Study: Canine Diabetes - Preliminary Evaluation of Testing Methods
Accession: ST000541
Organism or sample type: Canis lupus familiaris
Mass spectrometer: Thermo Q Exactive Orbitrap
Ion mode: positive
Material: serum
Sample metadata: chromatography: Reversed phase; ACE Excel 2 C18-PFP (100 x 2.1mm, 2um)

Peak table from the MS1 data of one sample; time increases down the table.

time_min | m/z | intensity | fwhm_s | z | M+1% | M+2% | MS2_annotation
1.86 | 200.0913 | 1.5e6 | 5 | 1 | 9 | - | C9H14NO4+
1.88 | 114.0549 | 1.8e6 | 5 | 1 | 6 | - |
1.88 | 154.0472 | 1.1e6 | 5 | 1 | 5 | - |
1.92 | 84.9597 | 1.1e6 | 52 | - | - | - |
1.97 | 155.0812 | 5.6e6 | 4 | 1 | 7 | 2 |
1.99 | 137.0456 | 5.7e7 | 5 | 1 | 5 | 3 |
1.99 | 159.0274 | 7.2e6 | 6 | 1 | 5 | 1 |
1.99 | 295.0655 | 4.8e6 | 5 | 1 | 11 | - |
1.99 | 182.1033 | 1.5e6 | 6 | 1 | 7 | - |
2.00 | 131.0177 | 1.1e7 | 5 | 1 | 1 | 3 |
2.00 | 103.0389 | 1.0e7 | 5 | 1 | 5 | 1 |
2.00 | 125.0208 | 6.3e6 | 5 | 1 | 5 | 1 |
2.00 | 109.5204 | 5.7e6 | 6 | 1 | 1 | 3 |
2.00 | 197.9844 | 4.5e6 | 5 | 1 | 7 | 4 |
2.00 | 121.0283 | 2.9e6 | 6 | - | - | - |
2.00 | 100.5151 | 1.9e6 | 6 | - | - | - |
2.00 | 173.0280 | 1.9e6 | 4 | 2 | 13 | - |
2.00 | 115.0066 | 1.7e6 | 5 | 1 | 4 | - |
2.00 | 147.0026 | 1.7e6 | 5 | 1 | 5 | - |
2.00 | 122.0122 | 1.7e6 | 5 | 1 | 2 | 6 |
2.00 | 186.9909 | 1.6e6 | 6 | 1 | 5 | - |
2.00 | 243.0170 | 1.5e6 | 4 | 1 | 8 | - |
2.00 | 140.0227 | 1.3e6 | 4 | - | - | - |
2.01 | 112.0231 | 1.0e6 | 6 | - | - | - |
2.04 | 131.0814 | 9.0e6 | 4 | 1 | 5 | - |
2.05 | 153.0632 | 2.1e6 | 5 | 1 | 6 | - |
2.05 | 132.0254 | 1.1e6 | 3 | - | - | - |
2.09 | 144.5411 | 2.1e6 | 6 | - | - | - |
2.09 | 133.5348 | 2.1e6 | 4 | - | - | - |
2.09 | 110.5282 | 1.7e6 | 6 | - | - | - |
2.10 | 87.0440 | 5.1e7 | 4 | 1 | 5 | - |
2.10 | 133.0332 | 2.2e7 | 4 | 1 | 2 | 2 |
2.10 | 176.0514 | 1.9e7 | 4 | 2 | 14 | - |
2.10 | 105.0546 | 1.2e7 | 4 | 1 | 5 | 1 | C4H9O3+
2.10 | 127.0364 | 7.7e6 | 4 | 1 | 4 | 1 |
2.10 | 124.0279 | 5.8e6 | 4 | 1 | 1 | - |
2.10 | 149.0183 | 2.9e6 | 4 | 1 | 5 | - |
2.10 | 247.0482 | 2.9e6 | 4 | 1 | 8 | - |
2.10 | 263.0206 | 2.7e6 | 4 | 1 | 11 | 6 |
2.10 | 293.0536 | 2.3e6 | 4 | 1 | 12 | 2 |
2.10 | 351.0953 | 2.2e6 | 4 | 1 | 14 | 3 |
2.10 | 167.0462 | 2.1e6 | 4 | 2 | 13 | - |
2.10 | 253.0655 | 1.3e6 | 4 | 1 | 9 | - |
2.10 | 233.0594 | 1.3e6 | 4 | 1 | 9 | - |
2.12 | 204.9789 | 3.1e6 | 7 | 1 | 6 | 4 |
2.13 | 142.0609 | 8.4e6 | 4 | 1 | 5 | - |
2.13 | 258.1078 | 6.9e6 | 4 | 1 | 11 | 2 |
2.13 | 189.0066 | 2.6e6 | 8 | 1 | 6 | - |
2.14 | 113.0309 | 2.0e6 | 8 | - | - | - |
2.14 | 122.0362 | 1.7e6 | 8 | - | - | - |
2.17 | 112.0504 | 7.8e6 | 4 | 1 | 5 | - | C4H6N3O+
2.17 | 228.0971 | 2.6e6 | 4 | 1 | 9 | - |
2.18 | 160.0964 | 3.3e6 | 4 | 1 | 7 | - |
2.18 | 250.0791 | 3.2e6 | 4 | 1 | 11 | - |
2.18 | 116.0705 | 2.8e6 | 4 | 1 | 7 | - |
2.18 | 477.1692 | 1.3e6 | 3 | - | - | - |
2.19 | 132.1017 | 7.0e8 | 4 | 1 | 7 | - |
2.19 | 86.0963 | 5.2e7 | 4 | 1 | 6 | - | C5H12N+
2.19 | 133.0990 | 2.3e6 | 5 | - | - | - |
2.19 | 70.0126 | 1.0e6 | 7 | - | - | - |
2.20 | 154.0834 | 8.7e6 | 4 | 1 | 6 | - |
2.28 | 220.0997 | 1.5e7 | 6 | 1 | 10 | 5 | C9H18NO3S+
2.28 | 130.0499 | 1.0e7 | 6 | 1 | 5 | - |
2.28 | 101.0233 | 2.7e6 | 4 | 1 | 5 | - |
2.28 | 140.0228 | 1.4e6 | 4 | - | - | - |
2.30 | 189.0066 | 4.7e6 | 6 | 1 | 5 | 1 |
2.30 | 142.0385 | 3.9e6 | 4 | 1 | 2 | 2 |
2.30 | 128.0454 | 2.7e6 | 4 | 1 | 4 | - |
2.30 | 204.9790 | 2.0e6 | 6 | 1 | 7 | 4 |
2.30 | 244.0922 | 1.2e6 | 4 | 1 | 9 | - |
2.30 | 101.5229 | 1.2e6 | 7 | - | - | - |
2.30 | 242.0815 | 1.1e6 | 9 | 1 | 11 | 3 | C9H17NNaO3S+
2.30 | 133.5349 | 1.1e6 | 4 | - | - | - |
2.30 | 293.0537 | 1.0e6 | 4 | 1 | 9 | - |
2.32 | 133.0332 | 1.2e7 | 4 | 1 | 2 | 2 |
2.32 | 176.0515 | 8.2e6 | 4 | 2 | 14 | - |
2.32 | 144.5412 | 6.5e6 | 5 | 1 | 1 | 3 |
2.32 | 122.0362 | 5.6e6 | 7 | 1 | 1 | 2 |
2.32 | 110.5282 | 3.8e6 | 6 | 1 | 1 | 3 |
2.32 | 207.0172 | 2.3e6 | 6 | 1 | 6 | - |
2.32 | 149.0183 | 1.3e6 | 5 | 1 | 5 | - |
2.32 | 124.0279 | 1.3e6 | 4 | - | - | - |
2.32 | 105.0546 | 1.3e6 | 5 | 1 | 5 | - | C4H9O3+
2.33 | 113.0309 | 1.7e6 | 9 | - | - | - |
2.36 | 169.0580 | 1.3e6 | 4 | 1 | 6 | 15 |
2.37 | 147.0762 | 4.1e6 | 5 | 1 | 6 | - | beta-Ureidoisobutyric acid, C5H10N2O3 [M+H]+
2.37 | 129.0657 | 2.4e6 | 5 | 1 | 5 | - |
2.43 | 153.0404 | 8.7e6 | 4 | 1 | 5 | - |
2.44 | 203.1385 | 1.3e6 | 3 | - | - | - | C9H19N2O3+
2.45 | 142.1644 | 1.7e7 | 3 | 1 | 7 | - |
2.45 | 141.1580 | 2.0e6 | 3 | - | - | - |
2.48 | 132.1017 | 1.0e9 | 7 | 1 | 7 | - | C6H14NO2+
2.48 | 86.0964 | 6.7e7 | 6 | 1 | 6 | - |
2.48 | 138.1217 | 1.5e7 | 7 | - | - | - |
2.48 | 154.0835 | 1.4e7 | 6 | 1 | 7 | - |
2.48 | 133.0990 | 3.7e6 | 6 | - | - | - |
2.51 | 132.0608 | 3.3e6 | 7 | - | - | - |
2.55 | 166.0719 | 1.4e6 | 6 | - | - | - |
2.58 | 141.9584 | 5.3e6 | 230 | 1 | 3 | - |
2.69 | 294.1540 | 1.0e6 | 6 | 1 | 14 | - |
2.87 | 258.1078 | 2.9e6 | 5 | 1 | 11 | 2 |
2.87 | 139.0501 | 2.8e6 | 4 | 1 | 6 | - | C6H7N2O2+
2.87 | 126.0660 | 1.2e6 | 5 | 1 | 5 | - |
2.90 | 162.0580 | 3.4e6 | 6 | - | - | - | C6H12NO2S+
2.95 | 136.9530 | 1.1e6 | 192 | - | - | - |
2.98 | 294.1540 | 1.6e6 | 7 | 1 | 13 | 2 |
3.05 | 188.1277 | 3.6e6 | 6 | 1 | 10 | 1 | C9H18NO3+
3.37 | 182.0809 | 1.2e8 | 5 | 1 | 10 | 1 | C9H12NO3+
3.37 | 165.0544 | 1.1e7 | 5 | 1 | 9 | 1 |
3.37 | 188.1007 | 6.9e6 | 5 | 1 | 3 | 1 |
3.37 | 136.0755 | 6.8e6 | 5 | 1 | 8 | - | C8H10NO+
3.37 | 204.0627 | 6.5e6 | 4 | 1 | 10 | 1 |
3.37 | 123.0439 | 1.4e6 | 5 | 1 | 8 | - |
3.42 | 140.0680 | 1.4e6 | 139 | 1 | 5 | - |
3.73 | 147.0472 | 3.0e6 | 6 | 1 | 6 | 5 |
3.73 | 164.0736 | 2.0e6 | 6 | 1 | 6 | 4 | C6H14NO2S+
3.74 | 159.9689 | 3.2e6 | 227 | - | - | - |
3.76 | 214.1068 | 1.3e6 | 7 | 1 | 10 | - | C10H16NO4+
3.80 | 204.1339 | 4.4e6 | 7 | 1 | 8 | 1 | C8H18N3O3+
3.98 | 204.1339 | 1.1e6 | 7 | 1 | 9 | - | C8H18N3O3+
4.27 | 173.0781 | 1.4e6 | 7 | 1 | 7 | - |
4.56 | 143.9966 | 2.3e6 | 250 | - | - | - |
4.72 | 130.9651 | 1.0e6 | 196 | - | - | - |
4.73 | 204.1227 | 7.7e7 | 10 | 1 | 10 | 1 | Acetylcarnitine, C9H18NO4 [M]+
4.73 | 102.9702 | 3.0e6 | 197 | 1 | 1 | - |
4.73 | 118.9425 | 1.2e6 | 214 | - | - | - |
4.77 | 88.0232 | 3.0e6 | 200 | - | - | - |
4.77 | 84.9597 | 1.8e6 | 200 | - | - | - |
4.99 | 100.0756 | 1.2e6 | 16 | 1 | 6 | - |
5.11 | 120.9807 | 1.3e6 | 187 | - | - | - |
5.11 | 148.9756 | 1.3e6 | 186 | - | - | - |
5.55 | 140.0680 | 1.0e6 | 62 | - | - | - |
5.60 | 79.0179 | 3.4e6 | 226 | - | - | - |
5.84 | 222.0789 | 1.3e6 | 6 | 1 | 10 | 5 | C8H16NO4S+
5.91 | 198.2087 | 3.0e7 | 6 | 2 | 27 | - |
5.91 | 132.4750 | 1.5e7 | 6 | 3 | 27 | - |
5.91 | 182.9848 | 2.8e6 | 81 | 1 | 6 | - |
5.91 | 395.4099 | 2.4e6 | 6 | 1 | 26 | 4 |
5.98 | 229.1541 | 2.9e6 | 5 | 1 | 12 | 1 |
6.03 | 174.1234 | 4.4e6 | 3 | 1 | 8 | - | C7H16N3O2+
6.03 | 202.1796 | 2.0e6 | 3 | 1 | 11 | - | 4-Hydroxy-1-(2-hydroxyethyl)-2,2,6,6-tetramethylpiperidine, C11H23NO2 [M+H]+
6.10 | 137.0456 | 6.6e7 | 4 | 1 | 6 | - |
6.10 | 269.0873 | 3.3e7 | 4 | 1 | 11 | 1 |
6.10 | 83.0604 | 3.6e6 | 5 | - | - | - |
6.10 | 291.0691 | 2.8e6 | 5 | 1 | 10 | 2 |
6.10 | 559.1499 | 1.7e6 | 3 | - | - | - |
6.10 | 537.1680 | 1.5e6 | 3 | - | - | - |
6.10 | 174.5341 | 1.3e6 | 4 | - | - | - |
6.11 | 99.5311 | 7.5e6 | 127 | 1 | 0 | - |
6.12 | 248.1486 | 2.1e6 | 3 | 1 | 12 | - |
6.18 | 91.0273 | 1.2e6 | 39 | - | - | - |
6.23 | 284.0982 | 1.3e7 | 3 | 1 | 10 | - |
6.23 | 152.0564 | 4.7e6 | 3 | - | - | - |
6.23 | 125.9861 | 4.4e6 | 354 | - | - | - |
6.24 | 306.0800 | 4.8e6 | 3 | 1 | 10 | - |
6.25 | 166.0860 | 5.8e8 | 4 | 1 | 10 | 1 | C9H12NO2+
6.25 | 120.0806 | 8.4e7 | 4 | 1 | 8 | - |
6.25 | 172.1058 | 2.6e7 | 3 | 1 | 3 | - |
6.25 | 149.0595 | 3.7e6 | 4 | 1 | 10 | - |
6.25 | 188.0677 | 3.6e6 | 4 | 1 | 9 | - |
6.25 | 126.1007 | 2.9e6 | 4 | - | - | - |
6.25 | 131.0490 | 2.7e6 | 4 | 1 | 11 | - |
6.25 | 103.0540 | 2.1e6 | 4 | 1 | 9 | - |
6.25 | 171.1023 | 1.1e6 | 3 | - | - | - |
6.26 | 83.0603 | 6.0e6 | 7 | 1 | 6 | - |
6.35 | 140.0453 | 1.8e7 | 3 | 1 | 5 | - | C5H6N3O2+
6.35 | 256.0921 | 2.6e6 | 3 | - | - | - |
6.35 | 278.0741 | 1.8e6 | 3 | 1 | 13 | - |
6.35 | 158.9610 | 1.2e6 | 188 | - | - | - |
6.40 | 212.0912 | 2.5e6 | 3 | 1 | 11 | - |
6.46 | 146.1173 | 1.2e6 | 4 | 1 | 6 | - | C7H16NO2+
6.48 | 157.0833 | 1.2e6 | 8 | 1 | 6 | - |
6.49 | 209.0916 | 1.0e7 | 3 | 1 | 11 | 1 | Kynurenine, C10H12N2O3 [M+H]+
6.49 | 192.0651 | 1.0e6 | 3 | 1 | 9 | - |
6.51 | 202.1433 | 6.3e6 | 3 | 1 | 11 | - | C10H20NO3+
6.61 | 194.1172 | 1.4e6 | 16 | - | - | - |
6.62 | 220.1174 | 1.3e6 | 3 | - | - | - |
6.62 | 171.1124 | 1.3e6 | 4 | 1 | 8 | - |
6.64 | 219.7114 | 1.2e6 | 8 | 2 | 26 | - |
6.65 | 217.1042 | 9.7e6 | 3 | 1 | 9 | - |
6.65 | 195.1223 | 8.0e6 | 3 | 1 | 9 | - |
6.65 | 240.1799 | 2.3e6 | 3 | 1 | 11 | - |
6.65 | 212.1487 | 1.1e6 | 3 | - | - | - |
6.69 | 218.1382 | 1.1e7 | 3 | 1 | 11 | - |
6.73 | 202.1433 | 1.5e7 | 3 | 1 | 11 | - | C10H20NO3+
6.73 | 216.1225 | 1.3e6 | 3 | - | - | - |
6.81 | 81.5205 | 5.0e6 | 41 | - | - | - |
6.82 | 135.1013 | 2.5e6 | 3 | 1 | 6 | - |
6.82 | 157.0832 | 2.1e6 | 3 | 1 | 6 | - |
6.82 | 138.0911 | 1.0e6 | 3 | - | - | - |
6.84 | 189.1018 | 6.4e6 | 3 | 1 | 12 | - |
6.85 | 177.1019 | 2.0e7 | 3 | 1 | 11 | - |
6.85 | 160.0754 | 2.0e7 | 3 | 1 | 11 | - |
6.95 | 130.0650 | 3.3e7 | 4 | 1 | 10 | - |
6.95 | 70.0125 | 1.2e6 | 160 | - | - | - |
6.96 | 81.5205 | 5.2e6 | 10 | - | - | - |
6.96 | 189.1018 | 2.3e6 | 2 | 1 | 11 | - | C11H13N2O+
6.96 | 145.0350 | 1.2e6 | 202 | - | - | - |
7.06 | 239.1482 | 8.2e6 | 3 | 1 | 11 | - |
7.06 | 261.1300 | 7.3e6 | 3 | 1 | 11 | - |
